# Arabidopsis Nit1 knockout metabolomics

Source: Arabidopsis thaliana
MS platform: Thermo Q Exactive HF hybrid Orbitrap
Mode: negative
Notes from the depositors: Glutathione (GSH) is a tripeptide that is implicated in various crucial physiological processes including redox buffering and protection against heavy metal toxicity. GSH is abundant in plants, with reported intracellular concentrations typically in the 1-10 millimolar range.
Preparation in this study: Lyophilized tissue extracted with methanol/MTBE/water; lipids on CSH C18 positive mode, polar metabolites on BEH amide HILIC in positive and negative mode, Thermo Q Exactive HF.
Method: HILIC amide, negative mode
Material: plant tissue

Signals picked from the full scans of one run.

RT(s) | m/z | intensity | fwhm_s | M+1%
590 | 358.9448 | 7.3e5 | 5 | -
590 | 473.9262 | 7.1e5 | 3 | -
590 | 68.7388 | 6.8e5 | 7 | -
590 | 68.4896 | 6.7e5 | 7 | -
590 | 447.0401 | 6.5e5 | 2 | -
590 | 360.9418 | 4.3e5 | 2 | -
590 | 68.7399 | 4.2e5 | 6 | -
590 | 148.9488 | 4.1e5 | 2 | -
590 | 274.9393 | 4.0e5 | 7 | -
590 | 96.7347 | 3.8e5 | 6 | -
590 | 326.9975 | 3.6e5 | 2 | -
590 | 586.9062 | 3.4e5 | 4 | -
590 | 359.9457 | 3.1e5 | 3 | -
590 | 278.5515 | 2.6e5 | 7 | -
590 | 68.4908 | 2.4e5 | 6 | -
591 | 70.9974 | 1.9e6 | 3 | -
591 | 102.9876 | 1.1e6 | 6 | 8
591 | 616.8995 | 1.0e6 | 6 | 53
591 | 162.9795 | 6.3e5 | 8 | -
591 | 72.9951 | 3.6e5 | 6 | -
591 | 275.0406 | 2.7e5 | 5 | -
592 | 159.9412 | 2.9e5 | 7 | -
592 | 158.9837 | 2.2e6 | 5 | -
592 | 272.9727 | 1.3e6 | 5 | -
592 | 147.9729 | 5.7e5 | 7 | -
592 | 272.8732 | 8.6e5 | 4 | -
592 | 131.9777 | 6.3e5 | 12 | -
592 | 728.8814 | 3.8e5 | 3 | -
592 | 731.8803 | 3.5e5 | 3 | -
593 | 132.9802 | 2.9e6 | 5 | -
593 | 293.9439 | 8.6e5 | 12 | -
593 | 261.9542 | 8.1e5 | 4 | -
593 | 405.9273 | 7.0e5 | 9 | 39
593 | 303.9122 | 4.6e5 | 3 | -
593 | 391.9368 | 4.2e5 | 7 | -
593 | 158.4276 | 3.6e5 | 3 | -
593 | 72.4882 | 2.8e5 | 12 | -
593 | 189.9309 | 2.5e5 | 2 | -
593 | 131.9834 | 2.2e6 | 5 | -
593 | 159.0119 | 1.3e6 | 6 | -
593 | 159.5303 | 3.8e5 | 2 | -
593 | 226.9657 | 3.2e5 | 3 | -
594 | 158.9396 | 1.9e6 | 6 | -
594 | 273.0373 | 7.1e5 | 5 | -
594 | 161.4555 | 3.3e5 | 5 | -
594 | 156.5562 | 2.9e5 | 6 | -
594 | 273.8751 | 2.2e5 | 8 | -
594 | 403.9297 | 1.6e6 | 9 | 44
594 | 70.9974 | 1.4e6 | 3 | -
594 | 262.9303 | 1.2e6 | 12 | 28
594 | 401.0532 | 7.1e5 | 2 | -
594 | 72.4869 | 5.6e5 | 11 | -
594 | 517.9103 | 4.4e5 | 4 | -
594 | 518.9119 | 3.5e5 | 2 | -
594 | 177.9722 | 3.4e5 | 4 | -
594 | 519.9086 | 2.6e5 | 8 | -
595 | 115.9884 | 2.9e6 | 2 | -
595 | 158.9858 | 1.5e6 | 5 | -
595 | 158.9889 | 6.6e5 | 10 | -
596 | 293.9520 | 2.6e5 | 5 | -
596 | 289.9684 | 2.6e5 | 4 | -
596 | 177.9723 | 2.2e5 | 5 | -
597 | 158.9399 | 1.3e6 | 3 | -
597 | 115.9909 | 3.5e5 | 3 | -
597 | 158.9927 | 2.3e5 | 5 | -
597 | 290.0362 | 2.3e5 | 6 | -
599 | 100.9324 | 5.0e5 | 10 | -
599 | 112.9361 | 2.8e5 | 4 | -
599 | 116.9274 | 2.7e5 | 12 | -
599 | 606.0753 | 2.5e5 | 2 | -
599 | 420.9202 | 2.4e5 | 9 | -
599 | 279.9205 | 7.3e5 | 8 | 26
599 | 418.0433 | 6.7e5 | 4 | 15
599 | 112.9845 | 3.9e5 | 7 | -
599 | 310.9337 | 2.5e5 | 9 | -
600 | 165.0396 | 2.4e5 | 10 | -
601 | 302.1360 | 1.3e6 | 3 | 12
601 | 324.1055 | 2.7e5 | 3 | -
601 | 148.9680 | 6.0e5 | 8 | 9
601 | 165.9391 | 5.1e5 | 6 | 11
601 | 164.9632 | 2.7e5 | 7 | -
602 | 91.0025 | 2.2e6 | 12 | -
602 | 101.0232 | 3.4e5 | 17 | -
602 | 173.9255 | 3.0e5 | 10 | -
603 | 132.0291 | 2.6e5 | 13 | -
604 | 323.9297 | 4.5e5 | 7 | -
604 | 223.9116 | 3.3e5 | 7 | -
606 | 128.0342 | 1.8e6 | 11 | 6
606 | 240.9021 | 1.2e6 | 5 | -
606 | 182.9295 | 1.1e6 | 7 | 13
606 | 213.8827 | 9.8e5 | 5 | -
606 | 254.0155 | 4.7e5 | 8 | 8
606 | 197.8518 | 4.6e5 | 3 | -
606 | 245.8948 | 3.9e5 | 2 | -
606 | 215.8799 | 3.8e5 | 5 | -
606 | 168.8863 | 3.0e5 | 3 | -
606 | 186.8635 | 2.6e5 | 5 | -
606 | 222.8741 | 2.2e5 | 2 | -
606 | 195.9056 | 2.2e5 | 3 | -
607 | 214.8796 | 1.9e6 | 4 | -
607 | 241.8990 | 1.6e6 | 3 | -
607 | 187.8604 | 8.7e5 | 4 | -
607 | 243.8993 | 8.4e5 | 2 | -
607 | 133.0132 | 6.5e5 | 12 | -
607 | 216.8763 | 5.8e5 | 3 | -
607 | 189.8576 | 4.9e5 | 4 | -
607 | 224.9086 | 4.6e5 | 6 | -
607 | 195.8547 | 3.5e5 | 3 | -
607 | 164.9342 | 3.4e5 | 2 | -
608 | 208.9360 | 2.7e6 | 1 | -
608 | 197.8892 | 3.4e5 | 6 | -
608 | 100.9324 | 3.8e5 | 3 | -
608 | 129.9353 | 2.2e5 | 11 | -
608 | 418.8949 | 2.1e6 | 9 | -
608 | 290.9339 | 9.8e5 | 9 | -
608 | 235.9259 | 3.0e5 | 2 | -
608 | 307.9230 | 2.8e5 | 2 | -
609 | 86.9751 | 5.3e5 | 2 | -
609 | 565.3325 | 4.6e5 | 6 | -
609 | 164.9265 | 4.3e5 | 14 | -
609 | 102.9700 | 2.2e5 | 3 | -
610 | 694.7892 | 2.7e6 | 7 | -
610 | 629.8101 | 1.5e6 | 8 | 17
610 | 824.7480 | 1.1e6 | 8 | -
610 | 130.9649 | 2.8e6 | 4 | -
610 | 759.7687 | 6.4e5 | 6 | -
610 | 175.5933 | 5.0e5 | 5 | -
610 | 177.8157 | 4.8e5 | 6 | -
611 | 438.8651 | 3.4e6 | 6 | -
611 | 499.8517 | 2.3e6 | 6 | 11
611 | 76.2282 | 1.9e6 | 7 | -
611 | 76.2296 | 1.0e6 | 7 | -
611 | 312.9044 | 7.2e5 | 7 | -
611 | 172.1626 | 4.9e5 | 8 | -
611 | 62.7592 | 4.6e5 | 6 | -
611 | 472.9281 | 4.3e5 | 1 | -
611 | 442.8619 | 4.2e5 | 4 | -
611 | 108.7202 | 3.3e5 | 7 | -
611 | 118.9652 | 1.3e6 | 9 | -
611 | 241.0119 | 1.3e6 | 2 | -
611 | 568.8240 | 1.1e6 | 7 | -
611 | 565.0485 | 1.1e6 | 2 | -
611 | 182.9452 | 9.6e5 | 8 | -
611 | 502.8298 | 7.9e5 | 3 | -
611 | 388.9760 | 5.7e5 | 2 | -
611 | 695.7917 | 5.7e5 | 5 | 64
611 | 649.0014 | 5.5e5 | 2 | -
611 | 567.8079 | 5.3e5 | 3 | -
611 | 630.3116 | 5.2e5 | 5 | -
611 | 500.3531 | 4.4e5 | 6 | 59
611 | 150.9531 | 4.0e5 | 8 | -
611 | 700.7457 | 3.9e5 | 2 | -
611 | 314.8637 | 3.7e5 | 2 | -
611 | 430.9519 | 3.6e5 | 2 | -
611 | 437.8679 | 2.6e5 | 6 | -
611 | 444.8217 | 2.5e5 | 2 | -
611 | 570.7869 | 1.9e6 | 3 | -
611 | 98.9547 | 9.7e5 | 3 | -
611 | 177.9512 | 6.9e5 | 8 | -
611 | 108.7178 | 5.6e5 | 7 | -
611 | 174.3206 | 4.9e5 | 5 | -
611 | 437.8509 | 4.6e5 | 3 | -
611 | 632.7880 | 4.4e5 | 3 | -
611 | 228.9136 | 4.3e5 | 2 | -
611 | 442.8245 | 3.6e5 | 2 | -
611 | 631.8064 | 3.3e5 | 6 | -
612 | 289.9381 | 1.1e6 | 9 | 13
612 | 325.8973 | 7.5e5 | 5 | -
612 | 581.8212 | 5.8e5 | 6 | -
612 | 86.9751 | 5.5e5 | 3 | -
612 | 177.9629 | 3.3e5 | 4 | -
612 | 451.8626 | 3.3e6 | 9 | 9
612 | 304.8125 | 4.9e5 | 6 | -
612 | 420.8923 | 3.6e5 | 5 | -
612 | 698.7826 | 3.3e5 | 5 | -
613 | 174.9983 | 3.0e6 | 6 | -
613 | 305.0124 | 9.2e5 | 6 | -
613 | 548.8527 | 4.7e5 | 7 | -
613 | 177.8185 | 3.8e5 | 5 | -
613 | 439.8684 | 3.7e5 | 7 | -
613 | 455.8554 | 2.3e5 | 8 | -
613 | 760.2689 | 2.4e5 | 5 | -
613 | 419.8966 | 3.8e5 | 6 | -
613 | 573.3254 | 2.8e5 | 3 | -
613 | 502.8595 | 2.7e5 | 4 | -
614 | 372.9015 | 3.7e5 | 6 | -
614 | 508.3465 | 3.6e5 | 3 | -
614 | 242.9435 | 3.3e5 | 17 | -
614 | 323.9092 | 3.2e5 | 4 | -
614 | 695.2902 | 2.4e5 | 3 | -
614 | 193.9501 | 2.3e5 | 6 | -
614 | 163.9505 | 2.1e5 | 9 | -
614 | 86.9751 | 5.3e5 | 4 | -
615 | 174.9469 | 1.5e6 | 6 | -
615 | 195.9385 | 2.5e5 | 4 | -
616 | 174.9957 | 1.7e6 | 2 | -
616 | 174.9116 | 1.5e6 | 2 | -
616 | 91.0025 | 1.9e6 | 7 | -
616 | 235.9260 | 2.9e5 | 13 | -
617 | 174.9483 | 1.5e6 | 4 | -
